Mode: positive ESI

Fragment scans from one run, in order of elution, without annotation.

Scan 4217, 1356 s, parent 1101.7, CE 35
strong (>30%): 665.4
medium (5-30%): 647.3 1083.5 1043.5 485.3 607.4 891.4 486.3 970.5 339.3

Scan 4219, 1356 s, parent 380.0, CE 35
strong (>30%): 311.9

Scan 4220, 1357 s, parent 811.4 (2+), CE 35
strong (>30%): 736.6 680.1
medium (5-30%): 737.5 1164.5 788.2 1165.6 722.7 666.5 680.9 665.8

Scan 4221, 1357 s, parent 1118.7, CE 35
strong (>30%): 956.4 1100.5 946.4 1027.8 924.4

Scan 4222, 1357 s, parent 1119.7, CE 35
strong (>30%): 1083.3 934.3 562.8 910.8 877.5 1006.4
medium (5-30%): 609.3 1089.9 895.0 1057.4

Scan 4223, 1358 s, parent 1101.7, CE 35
strong (>30%): 665.3 647.3
medium (5-30%): 1083.7 485.3 1043.4 607.3 486.2 891.5 970.4 339.2

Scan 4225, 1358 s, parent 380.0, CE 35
strong (>30%): 312.0
weak (<5%): 311.1

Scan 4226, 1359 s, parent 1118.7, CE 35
strong (>30%): 939.6 806.6 809.7 972.7
medium (5-30%): 917.5 1005.6 856.7

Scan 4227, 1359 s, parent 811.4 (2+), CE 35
strong (>30%): 736.7 680.1
medium (5-30%): 737.5 788.2 722.7 666.2 1164.7 1165.6 681.0 793.7

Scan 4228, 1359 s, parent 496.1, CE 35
strong (>30%): 367.0
medium (5-30%): 221.0 238.0

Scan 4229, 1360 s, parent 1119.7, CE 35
strong (>30%): 916.9 892.6 1083.5 784.5 1055.3 621.2
medium (5-30%): 1023.3

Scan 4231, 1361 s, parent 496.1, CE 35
strong (>30%): 367.1
medium (5-30%): 221.0 238.0

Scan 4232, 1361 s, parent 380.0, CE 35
strong (>30%): 311.9

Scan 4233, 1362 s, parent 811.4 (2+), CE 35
strong (>30%): 736.7 680.1
medium (5-30%): 737.5 788.3 1165.5 1164.6 681.0 723.1 793.5 666.6

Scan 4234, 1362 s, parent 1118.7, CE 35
strong (>30%): 1100.6 851.8 876.3
medium (5-30%): 649.9 389.3

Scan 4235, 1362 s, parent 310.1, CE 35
strong (>30%): 130.1 181.0
medium (5-30%): 282.0 246.1
weak (<5%): 267.9

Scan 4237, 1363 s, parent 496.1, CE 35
strong (>30%): 367.0
medium (5-30%): 221.1 237.9

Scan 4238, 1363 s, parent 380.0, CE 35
strong (>30%): 311.9

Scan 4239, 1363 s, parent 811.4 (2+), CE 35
strong (>30%): 736.6 680.1
medium (5-30%): 737.5 788.2 722.6 1164.5 666.2 1165.5 681.1 793.2

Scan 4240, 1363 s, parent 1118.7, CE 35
strong (>30%): 974.4 412.3 1082.5 709.6
medium (5-30%): 812.3

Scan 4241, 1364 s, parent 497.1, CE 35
strong (>30%): 368.0 367.0
medium (5-30%): 221.0 238.0 222.1
weak (<5%): 239.0

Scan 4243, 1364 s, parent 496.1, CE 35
strong (>30%): 367.1
medium (5-30%): 221.0 237.9

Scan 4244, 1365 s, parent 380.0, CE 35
strong (>30%): 311.9

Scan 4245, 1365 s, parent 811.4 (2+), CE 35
strong (>30%): 736.6 680.1
medium (5-30%): 737.5 788.2 1164.6 722.7 1165.6 681.0 1065.5 793.2

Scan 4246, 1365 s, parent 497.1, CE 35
strong (>30%): 368.1 367.1
medium (5-30%): 221.1 222.1 238.0 239.0

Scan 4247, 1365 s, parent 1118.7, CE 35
strong (>30%): 751.2 681.9 894.2
medium (5-30%): 956.6 973.7

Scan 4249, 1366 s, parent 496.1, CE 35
strong (>30%): 367.0
medium (5-30%): 221.1 238.0

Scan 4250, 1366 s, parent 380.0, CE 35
strong (>30%): 312.0

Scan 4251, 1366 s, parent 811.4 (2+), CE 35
strong (>30%): 737.2 680.2
medium (5-30%): 736.4 788.7 1165.6 1164.6 666.2 722.8 681.0 793.7

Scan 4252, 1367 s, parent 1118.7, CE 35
strong (>30%): 893.7 1083.6
medium (5-30%): 1100.9 1070.1 986.2 920.0

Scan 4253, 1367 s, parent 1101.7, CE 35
strong (>30%): 665.3
medium (5-30%): 647.2 1083.5 485.3 1043.4 607.3 891.4 486.3
weak (<5%): 339.2 970.6

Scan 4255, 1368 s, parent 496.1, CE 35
strong (>30%): 367.1
medium (5-30%): 221.1 238.0

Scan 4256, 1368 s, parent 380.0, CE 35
strong (>30%): 312.0

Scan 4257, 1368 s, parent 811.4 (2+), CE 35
strong (>30%): 736.8 680.2
medium (5-30%): 737.5 788.2 681.0 1165.5 722.8 666.5 1164.6 789.0

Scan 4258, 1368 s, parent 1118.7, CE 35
strong (>30%): 956.1 1046.0 1043.2 1082.4 705.4 892.2 554.9
medium (5-30%): 748.2 583.4 668.3

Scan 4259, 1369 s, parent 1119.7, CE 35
strong (>30%): 1095.9 848.7 677.5
medium (5-30%): 858.5 660.3 837.1 1008.7 1065.6 893.2 907.6

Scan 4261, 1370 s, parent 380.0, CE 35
strong (>30%): 311.9

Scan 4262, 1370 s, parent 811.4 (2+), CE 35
strong (>30%): 736.7 680.2 737.5
medium (5-30%): 788.7 723.1 1165.5 1164.6 680.9 666.3 794.0

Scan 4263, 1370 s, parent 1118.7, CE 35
strong (>30%): 1097.5 915.1 997.1 891.8
medium (5-30%): 986.2 860.7 1093.0 762.1

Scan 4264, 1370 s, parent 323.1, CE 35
strong (>30%): 306.0

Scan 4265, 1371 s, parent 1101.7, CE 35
strong (>30%): 665.3
medium (5-30%): 1083.6 647.3 1043.4 485.2 607.3 486.2
weak (<5%): 504.3 891.4 988.6

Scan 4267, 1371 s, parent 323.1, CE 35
strong (>30%): 306.0

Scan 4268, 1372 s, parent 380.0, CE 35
strong (>30%): 311.9

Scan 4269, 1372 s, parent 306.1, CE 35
strong (>30%): 130.1

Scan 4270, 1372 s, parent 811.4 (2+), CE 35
strong (>30%): 737.0 736.3 680.1
medium (5-30%): 1164.5 722.7 788.4 1165.6 666.6 681.0 793.5

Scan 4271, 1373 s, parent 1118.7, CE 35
strong (>30%): 1028.0 777.9 1023.5
medium (5-30%): 643.6

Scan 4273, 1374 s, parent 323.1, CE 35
strong (>30%): 306.0

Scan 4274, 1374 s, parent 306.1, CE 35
strong (>30%): 130.1

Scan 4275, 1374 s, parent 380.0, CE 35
strong (>30%): 312.1

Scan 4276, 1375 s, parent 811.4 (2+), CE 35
strong (>30%): 736.7 680.5 737.5
medium (5-30%): 679.9 788.6 1165.5 666.4 722.8 1164.5 1222.5

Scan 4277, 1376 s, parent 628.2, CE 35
strong (>30%): 609.3
medium (5-30%): 610.4 415.4 414.3 448.2 413.1 582.0 576.0 600.6 441.8

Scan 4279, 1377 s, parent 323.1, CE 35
strong (>30%): 306.0

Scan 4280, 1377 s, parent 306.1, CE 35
strong (>30%): 130.1

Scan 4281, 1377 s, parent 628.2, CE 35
strong (>30%): 609.3 610.3 415.3
medium (5-30%): 414.2 413.2 543.1 416.4 579.1 611.6 548.5

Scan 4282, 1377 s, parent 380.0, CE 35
strong (>30%): 312.0

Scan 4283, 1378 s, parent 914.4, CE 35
strong (>30%): 896.3 799.6 878.1 413.7 884.5 608.7 738.2 604.2
medium (5-30%): 600.3 813.0

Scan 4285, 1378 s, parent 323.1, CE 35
strong (>30%): 306.0

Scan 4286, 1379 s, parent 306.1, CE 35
strong (>30%): 130.1

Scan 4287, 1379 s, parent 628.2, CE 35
strong (>30%): 609.3 415.3 610.3
medium (5-30%): 479.3 414.4 584.2 595.2 413.3 539.4 466.2

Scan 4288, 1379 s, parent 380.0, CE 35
strong (>30%): 311.9

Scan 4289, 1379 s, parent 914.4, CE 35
strong (>30%): 794.1 873.2 670.6 896.4 498.1 880.0 302.1
medium (5-30%): 878.2 752.0 640.2

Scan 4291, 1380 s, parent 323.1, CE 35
strong (>30%): 306.0

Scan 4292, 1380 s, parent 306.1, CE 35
strong (>30%): 130.1

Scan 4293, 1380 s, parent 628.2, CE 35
strong (>30%): 609.4 610.4 415.3
medium (5-30%): 414.4 416.3 398.1 381.4 413.3 570.0 611.4

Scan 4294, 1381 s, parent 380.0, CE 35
strong (>30%): 311.9

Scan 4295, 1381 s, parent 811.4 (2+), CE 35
strong (>30%): 736.7 680.2
medium (5-30%): 737.5 788.2 681.0 1165.5 722.7 1164.6 666.3 794.1

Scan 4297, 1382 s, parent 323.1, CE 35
strong (>30%): 306.0

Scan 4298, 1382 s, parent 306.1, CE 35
strong (>30%): 130.1

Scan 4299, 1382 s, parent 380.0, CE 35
strong (>30%): 312.0

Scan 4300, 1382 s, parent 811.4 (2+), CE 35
strong (>30%): 737.0 736.3 680.5
medium (5-30%): 679.9 788.3 1165.5 1164.6 666.1 723.0 1222.6

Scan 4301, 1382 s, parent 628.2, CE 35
strong (>30%): 609.4 415.4
medium (5-30%): 610.4 414.0 563.4 396.8 607.2 383.2 462.1 406.2

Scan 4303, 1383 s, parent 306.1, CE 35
strong (>30%): 130.1

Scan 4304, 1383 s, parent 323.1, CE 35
strong (>30%): 306.0

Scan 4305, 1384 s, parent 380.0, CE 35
strong (>30%): 311.9

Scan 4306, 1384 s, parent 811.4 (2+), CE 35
strong (>30%): 736.8 680.4
medium (5-30%): 737.4 788.5 1165.6 722.8 666.5 1066.6 728.1 793.8

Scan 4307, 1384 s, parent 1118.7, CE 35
strong (>30%): 1097.7 1082.3 694.6 897.8 946.8 875.3 894.5 1031.9

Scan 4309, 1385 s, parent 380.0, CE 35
strong (>30%): 311.9

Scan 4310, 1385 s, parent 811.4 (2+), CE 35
strong (>30%): 736.6 680.1
medium (5-30%): 737.5 788.2 1165.6 1164.5 666.2 681.0 723.1 1221.7

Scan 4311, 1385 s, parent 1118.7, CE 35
strong (>30%): 956.3

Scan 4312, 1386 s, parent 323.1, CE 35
strong (>30%): 306.0

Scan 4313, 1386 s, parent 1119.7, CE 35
strong (>30%): 810.6 1080.4 641.3
medium (5-30%): 736.2 602.3 576.4 544.5 335.4 906.9

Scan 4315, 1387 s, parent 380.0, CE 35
strong (>30%): 311.9

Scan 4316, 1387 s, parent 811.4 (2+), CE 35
strong (>30%): 736.6 680.5
medium (5-30%): 679.8 737.4 1164.6 788.1 666.1 722.7 1165.6 793.8

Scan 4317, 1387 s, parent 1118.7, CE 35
strong (>30%): 682.5 581.3 673.4 1060.5 996.2 781.2
medium (5-30%): 545.6

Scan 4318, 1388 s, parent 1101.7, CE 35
strong (>30%): 665.4 1083.5 647.3
medium (5-30%): 1043.4 485.3 607.2 486.2 892.5 891.4 339.3

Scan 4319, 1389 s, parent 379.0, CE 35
strong (>30%): 311.0 310.0

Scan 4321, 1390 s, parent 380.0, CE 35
strong (>30%): 311.9

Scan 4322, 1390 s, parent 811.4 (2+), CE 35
strong (>30%): 736.6 680.5
medium (5-30%): 679.8 737.5 788.2 1164.5 666.1 1165.5 723.1 793.2

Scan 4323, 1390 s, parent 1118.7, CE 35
strong (>30%): 1100.4 1059.0 647.1
medium (5-30%): 640.4

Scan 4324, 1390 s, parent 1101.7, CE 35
strong (>30%): 665.3 1083.6
medium (5-30%): 647.3 1043.4 485.3 607.4 891.4 504.3
weak (<5%): 486.3 970.5

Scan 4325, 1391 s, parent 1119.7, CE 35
strong (>30%): 825.8 864.4 995.0 914.6
medium (5-30%): 1089.1 641.5 1092.9 908.4

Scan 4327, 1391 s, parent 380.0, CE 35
strong (>30%): 312.0

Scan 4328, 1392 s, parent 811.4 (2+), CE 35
strong (>30%): 736.6 680.5
medium (5-30%): 737.5 679.8 788.1 1164.5 666.1 1165.6 723.2 1065.5

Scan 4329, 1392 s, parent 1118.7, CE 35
strong (>30%): 605.7 937.1 880.1 840.8 891.4 816.2
medium (5-30%): 776.5 894.3 1075.6

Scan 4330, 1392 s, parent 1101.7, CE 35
strong (>30%): 665.3
medium (5-30%): 647.4 1083.6 485.3 1043.4 607.3 891.7 339.1 486.3
weak (<5%): 988.4

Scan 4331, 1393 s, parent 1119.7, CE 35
strong (>30%): 1103.7 641.4 573.0 1081.5
medium (5-30%): 689.2 1033.8 918.5 1091.1 767.6 970.0

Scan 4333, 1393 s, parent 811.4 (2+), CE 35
strong (>30%): 736.8 680.2
medium (5-30%): 737.6 788.4 1165.7 666.2 681.0 723.1 1164.6 1222.6

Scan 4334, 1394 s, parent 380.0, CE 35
strong (>30%): 312.0

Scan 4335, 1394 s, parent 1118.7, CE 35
strong (>30%): 714.5 955.3 968.2 956.3

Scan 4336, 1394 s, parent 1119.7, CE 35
strong (>30%): 930.1 652.5 751.2 1006.4 1055.8 601.0 998.5 1004.2
medium (5-30%): 1101.4 1090.3
